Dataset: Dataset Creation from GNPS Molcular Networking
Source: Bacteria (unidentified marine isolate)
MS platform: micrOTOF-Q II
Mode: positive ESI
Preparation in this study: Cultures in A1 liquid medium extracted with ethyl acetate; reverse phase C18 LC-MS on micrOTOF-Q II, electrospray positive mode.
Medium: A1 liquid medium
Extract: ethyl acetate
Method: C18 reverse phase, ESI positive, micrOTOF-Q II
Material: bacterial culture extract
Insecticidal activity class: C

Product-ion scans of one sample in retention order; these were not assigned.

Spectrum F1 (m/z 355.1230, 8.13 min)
m/z (Th),RelativeIntensity
91.0512,14
120.9847,3
121.0684,14
122.0707,8
138.0235,5
265.1136,20
271.0590,12
279.1380,14
282.1246,12
285.1050,13
287.9585,2
289.0923,18
293.1227,13
297.8346,5
297.9130,6
300.0955,13
303.1074,8
309.1360,3
312.1626,13
318.1812,4
321.0940,4
322.1463,11
323.9529,3
325.2121,7
335.0862,3
336.1324,14
339.1635,19
340.1534,2
352.7869,2
353.1542,59
355.1224,100

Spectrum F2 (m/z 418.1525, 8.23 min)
m/z (Th),RelativeIntensity
97.0214,3
98.0560,3
109.0408,6
129.0491,3
136.0753,3
223.9932,3
257.1340,2
263.0755,3
265.0972,3
266.1169,3
270.0776,4
279.0961,3
284.0971,4
291.1206,9
292.1078,5
292.1895,3
302.0986,100
303.0989,14
304.0999,3
314.1098,4
315.0960,3
322.6731,3
330.0551,3
339.1340,3
344.1388,3
345.1685,3
368.2036,3
371.1619,3
375.1472,3
386.1523,3
398.1924,3
399.1822,7
400.2364,5
401.1851,6
414.1276,3
416.1508,12

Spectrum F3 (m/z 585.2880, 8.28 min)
m/z (Th),RelativeIntensity
120.0916,3
121.0913,3
262.1126,4
269.1183,3
295.2025,4
297.1320,3
317.1192,5
321.1241,3
326.0792,2
330.2242,2
330.7041,2
335.1606,4
345.1823,3
357.1285,2
362.1686,4
364.1913,4
374.1365,4
378.1720,2
380.3990,2
381.1600,2
414.1938,3
420.1339,3
429.3556,2
434.1100,3
489.5233,4
511.2388,3
522.1940,2
527.3070,2
555.2693,3
564.2682,3
566.2628,2
567.3340,3
569.4432,2
580.0302,3
583.3201,4
585.2863,100

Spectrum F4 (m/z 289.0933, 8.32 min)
m/z (Th),RelativeIntensity
94.0422,4
105.0544,4
110.0564,13
113.0319,2
115.0557,5
116.0538,4
120.0604,3
123.0856,1
161.0719,2
168.0734,2
169.0726,2
185.1019,3
235.0656,2
242.0921,3
263.0654,3
270.1158,3
271.1452,1
272.1045,2
273.0999,5
274.1627,3
287.1286,3
289.0943,100

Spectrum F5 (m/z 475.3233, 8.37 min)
m/z (Th),RelativeIntensity
143.0646,1
158.9388,1
265.1119,2
266.1366,1
267.1109,10
268.1144,2
276.0959,1
277.8443,1
291.1184,1
300.1912,1
306.1365,1
308.0830,1
314.0854,1
315.0483,1
323.1322,1
331.1343,1
339.7921,1
341.1579,1
345.1830,1
350.0955,1
352.1159,1
363.1958,1
366.6815,1
379.2871,1
381.1620,1
392.1453,1
410.1568,1
413.1338,1
428.0750,1
442.1735,1
456.3276,1
457.3159,1
458.3452,1
473.1862,2
475.3230,100

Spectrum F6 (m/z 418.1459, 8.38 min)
m/z (Th),RelativeIntensity
91.0520,2
105.0154,1
106.0445,2
134.0546,1
136.0583,3
171.0331,1
176.0912,3
200.0903,2
247.0673,2
263.0994,1
265.2004,2
266.0759,2
270.0737,9
271.1067,2
277.0721,2
280.0309,1
284.0995,2
288.0676,3
289.0988,1
295.0889,1
301.6979,1
301.9491,3
302.1024,100
303.0943,19
304.0972,1
314.0930,4
326.1788,2
329.1344,2
330.1178,2
336.1442,2
344.1468,5
345.1555,4
347.1329,1
373.1459,1
416.1582,2
418.1512,36

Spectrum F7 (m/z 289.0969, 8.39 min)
m/z (Th),RelativeIntensity
101.0492,4
103.0526,11
104.0560,7
110.0573,16
115.0573,16
116.0558,7
117.0585,4
118.0592,4
121.0153,3
121.0792,4
123.8921,4
125.0692,20
126.0709,4
127.0526,4
128.0624,34
129.0633,3
132.0508,4
135.0496,4
139.0671,4
139.1558,3
140.0715,3
141.0627,17
153.0706,6
169.0767,3
170.0880,3
203.0849,3
244.1058,3
245.1867,4
261.0911,3
263.1263,3
273.1241,3
274.0840,10
277.9425,4
286.0937,4
287.0775,8
289.1000,100

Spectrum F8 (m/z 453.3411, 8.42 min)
m/z (Th),RelativeIntensity
95.0427,19
98.0915,15
100.0216,19
100.1080,60
105.0632,20
120.0783,17
128.0688,17
133.9107,8
134.0591,12
155.0740,13
205.0533,13
262.1132,16
275.1626,13
279.1400,15
291.0849,16
292.1086,20
319.1011,22
319.3281,8
322.1250,14
325.1706,20
329.1833,15
344.3803,12
346.2682,9
349.1423,8
361.1656,14
368.1060,10
375.2006,17
388.0959,16
407.2061,14
411.1331,9
433.1948,18
435.1523,19
435.3229,100
436.1464,10
436.3218,17
451.2256,10

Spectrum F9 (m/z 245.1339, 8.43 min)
m/z (Th),RelativeIntensity
91.0514,7
92.0430,3
93.0651,7
97.0407,3
98.0546,22
99.0542,2
102.0451,6
103.0531,100
104.0556,8
105.0711,9
106.0544,2
107.0605,2
110.0492,2
111.0603,2
112.0284,6
113.0473,2
115.0529,6
117.0583,2
118.0660,1
119.0620,1
120.0807,46
121.0756,2
122.0840,1
125.0663,9
126.0584,3
128.0404,4
129.0526,3
130.0688,3
131.0438,2
137.0688,1
145.0591,3
146.0531,2
153.0728,4
154.0767,2
200.0999,3
218.1665,2

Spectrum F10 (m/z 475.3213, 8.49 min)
m/z (Th),RelativeIntensity
94.0635,6
95.0204,4
137.0425,3
174.8130,2
274.0716,3
275.1492,5
276.0928,3
283.2164,4
300.0252,3
307.0804,2
315.1575,3
328.1588,3
336.1861,3
342.2126,2
343.1124,3
349.1256,2
353.6818,2
354.1435,2
357.0039,3
358.2251,3
364.1202,2
372.2354,1
377.0670,3
399.0458,3
401.1382,4
413.1374,3
413.3119,6
425.1259,3
457.4122,4
458.2785,4
459.1668,3
460.1941,4
472.5230,2
473.0536,2
473.2276,4
475.3259,100

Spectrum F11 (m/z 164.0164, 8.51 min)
m/z (Th),RelativeIntensity
94.0660,18
105.0685,100
109.0536,10
123.0581,16

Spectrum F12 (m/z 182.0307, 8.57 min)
m/z (Th),RelativeIntensity
95.0074,12
96.0011,12
97.0157,30
97.9293,21
97.9970,12
99.0145,31
101.0166,14
103.0628,13
104.0462,10
109.0028,12
110.0084,15
110.9967,18
114.0344,15
115.0214,5
115.1173,6
116.0531,17
117.0606,24
118.1385,9
120.0431,17
121.0873,30
122.0235,15
123.0093,72
124.0196,66
125.0282,27
129.9957,28
133.0631,12
136.0161,73
137.0243,18
164.0172,100
164.9048,9
165.0067,10
167.1940,5

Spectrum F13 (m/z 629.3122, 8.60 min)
m/z (Th),RelativeIntensity
80.8988,3
105.0596,1
107.0459,5
121.1020,1
265.0975,18
265.2449,3
267.0110,3
273.9521,2
291.1081,4
294.0508,4
300.1336,4
306.6962,1
306.8184,2
309.1752,3
315.1156,3
317.1286,4
334.0951,3
349.1878,6
350.1897,3
352.1549,5
368.1556,4
388.0832,2
395.1759,4
412.1576,1
468.3061,6
472.3080,4
587.4892,7
589.6234,3
595.2892,3
611.2220,3
625.7178,2
626.4779,3
627.1001,6
627.2958,7
627.6862,2
629.3124,100

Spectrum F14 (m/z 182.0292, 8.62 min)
m/z (Th),RelativeIntensity
94.0746,48
98.0015,37
99.0044,20
103.0485,39
109.0027,25
111.0101,24
111.9796,38
116.0772,11
120.0656,28
121.0635,26
124.0184,58
127.1377,16
132.0669,28
136.0276,100
148.0565,40
153.0043,15
154.0110,37
164.0103,63

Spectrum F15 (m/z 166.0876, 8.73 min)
m/z (Th),RelativeIntensity
78.0366,44
91.0509,45
94.0242,35
97.0704,47
103.0497,100
105.0426,44
107.0546,81
115.1516,18
121.0756,77
125.0695,29
133.1057,46
134.0810,49
150.0617,44

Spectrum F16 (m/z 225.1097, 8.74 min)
m/z (Th),RelativeIntensity
91.0491,11
103.0444,9
105.0681,10
106.0633,14
107.0875,13
108.0598,4
109.0772,11
110.0061,2
113.0344,12
114.0275,13
115.0535,100
115.1509,5
115.8794,7
115.9588,3
118.0690,9
128.0506,5
129.0501,5
131.0508,10
139.0485,15
140.0492,63
140.1429,4
140.9421,5
141.0519,2
154.0376,11
155.0794,3
158.0561,16
164.0701,7
166.0782,19
168.0733,7
181.1310,13
184.0587,10

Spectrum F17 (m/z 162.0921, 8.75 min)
m/z (Th),RelativeIntensity
93.0630,21
103.0594,33
105.0644,100
108.0667,5
114.0319,38
117.0448,29
118.0583,62
120.0787,29

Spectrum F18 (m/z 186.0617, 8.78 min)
m/z (Th),RelativeIntensity
97.0104,6
98.0043,4
99.0222,15
100.0242,2
101.0205,1
104.0413,1
112.0232,14
113.0288,16
126.0361,100
127.0409,9
128.0301,6

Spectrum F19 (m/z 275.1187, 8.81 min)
m/z (Th),RelativeIntensity
107.0442,8
116.1201,4
121.1012,1
144.9219,1
151.9789,2
161.1004,2
179.0549,4
181.0730,3
257.1461,3
258.1215,4
259.1046,4
267.0815,5
272.0838,2
272.9460,1
273.1672,1
275.1172,100

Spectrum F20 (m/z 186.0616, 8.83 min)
m/z (Th),RelativeIntensity
97.0068,5
98.0029,1
99.0234,8
100.0199,1
101.0224,1
112.0214,13
113.0290,11
126.0366,100
127.0377,11
128.0312,5
144.0599,1

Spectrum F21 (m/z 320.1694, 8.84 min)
m/z (Th),RelativeIntensity
98.0068,8
105.0539,31
108.0711,42
109.0995,33
122.0896,36
130.0618,32
136.0621,98
137.0440,37
148.0698,72
180.0796,42
223.8138,13
259.1266,8
260.1214,39
263.1133,42
275.1579,46
282.1303,66
286.0547,26
286.1885,36
288.1060,90
289.1027,90
301.1513,35
303.1372,43
304.0999,100
304.1776,43
318.1315,85

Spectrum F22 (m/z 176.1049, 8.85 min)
m/z (Th),RelativeIntensity
91.0480,9
100.9874,3
103.0597,12
105.0675,100
107.0917,7
107.8981,8
113.9607,8
114.0614,12
117.0488,8
122.0978,5
123.0930,6
130.0547,12
131.0951,11
144.9368,1

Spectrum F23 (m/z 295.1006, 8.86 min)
m/z (Th),RelativeIntensity
102.0862,43
105.0605,48
109.0725,100
111.0433,42
120.0387,49
122.0584,58
123.0752,66
124.0813,40
128.0319,55
134.0403,58
145.0779,25
147.0647,64
264.1295,27
267.0973,49
268.1555,40
275.9477,13
276.1832,24
279.1002,42
283.0290,43
287.7619,52
287.8776,10
293.1946,51

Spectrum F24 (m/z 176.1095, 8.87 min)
m/z (Th),RelativeIntensity
102.9698,2
103.0526,39
104.0525,24
105.0673,100
106.0739,12
116.9607,4
117.0568,12
118.0615,12
120.0872,10
130.0678,14
132.0618,11
134.0544,11

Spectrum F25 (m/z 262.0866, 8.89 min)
m/z (Th),RelativeIntensity
105.0685,81
106.8533,13
109.0938,94
128.1104,92
131.0794,55
131.9802,26
132.0746,32
136.0662,100
140.0487,94
259.7102,34
260.0764,87

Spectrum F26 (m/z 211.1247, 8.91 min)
m/z (Th),RelativeIntensity
93.0510,13
94.0674,17
97.0352,13
102.0414,35
103.0471,20
104.0669,11
105.0424,14
107.0650,18
109.0613,16
114.0469,38
115.0540,86
120.0623,10
122.1007,9
127.0331,8
128.0521,25
129.0522,10
130.0685,7
134.0279,7
135.0900,28
139.0681,12
140.0462,20
141.0831,4
142.0688,10
143.1737,8
144.0407,5
146.0602,12
150.0303,12
154.0633,100
154.9739,3
155.0658,43
163.1266,11
181.1253,11
182.0742,26
187.8483,12

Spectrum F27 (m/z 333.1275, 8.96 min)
m/z (Th),RelativeIntensity
94.0617,13
120.0441,15
130.0598,67
130.1435,3
131.0730,7
158.0570,71
182.0121,15
203.9263,16
206.0284,11
229.7906,5
256.0795,5
260.1111,8
273.0677,7
275.0635,9
276.1190,9
287.0936,17
290.1231,13
295.9129,5
299.3083,3
301.2227,2
304.1956,10
306.9149,4
313.0297,3
314.0738,5
316.6980,6
317.1216,22
329.1700,14
331.1063,7
331.2141,9
331.3569,10
333.1231,100

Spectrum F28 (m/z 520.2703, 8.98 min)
m/z (Th),RelativeIntensity
120.0921,7
121.0652,5
274.1111,4
275.1032,4
276.1108,3
278.0901,5
279.1109,5
281.2361,5
282.1100,3
288.0981,5
290.1120,5
298.0609,4
306.1364,3
316.1379,5
318.1204,4
334.1606,10
337.2511,5
338.0542,4
339.1534,4
343.1336,4
348.1554,21
356.0959,4
359.1297,3
362.1787,8
376.1872,4
378.1245,4
390.1044,4
398.1304,5
456.2226,4
460.2341,5
462.2385,4
476.1953,3
488.2355,7
501.1034,3
505.0975,3
520.2712,100

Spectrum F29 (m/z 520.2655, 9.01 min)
m/z (Th),RelativeIntensity
120.0775,5
124.0503,4
254.0842,4
255.0621,3
263.1048,6
265.1061,4
273.0974,7
274.0845,3
275.1003,18
276.1128,5
278.1168,5
279.1737,5
288.0901,4
290.1206,12
291.1249,5
302.1147,4
303.1216,3
306.1120,4
309.1128,3
315.2194,3
316.1248,5
332.1602,3
334.1302,4
346.1075,4
348.1533,15
349.1415,5
362.1729,5
363.1542,3
366.1611,3
378.6699,4
387.2237,3
424.0791,4
448.1989,3
460.2184,3
515.0353,4
520.2654,100

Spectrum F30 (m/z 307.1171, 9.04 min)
m/z (Th),RelativeIntensity
97.9140,14
99.0672,38
106.0658,32
108.0774,43
109.0709,37
121.0880,38
130.0604,29
132.0741,21
134.0958,64
141.0521,38
148.1043,29
159.1030,38
163.1137,35
173.0741,34
195.1003,34
226.0870,39
242.1196,37
245.0362,18
249.2351,37
251.1070,29
261.1827,12
261.3110,14
262.1171,39
263.0578,37
273.1165,29
274.2026,28
275.1021,24
278.7366,19
288.2023,28
289.0968,29
290.0914,24
290.2231,31
291.1017,100
299.1092,14
304.7637,26
305.1201,80
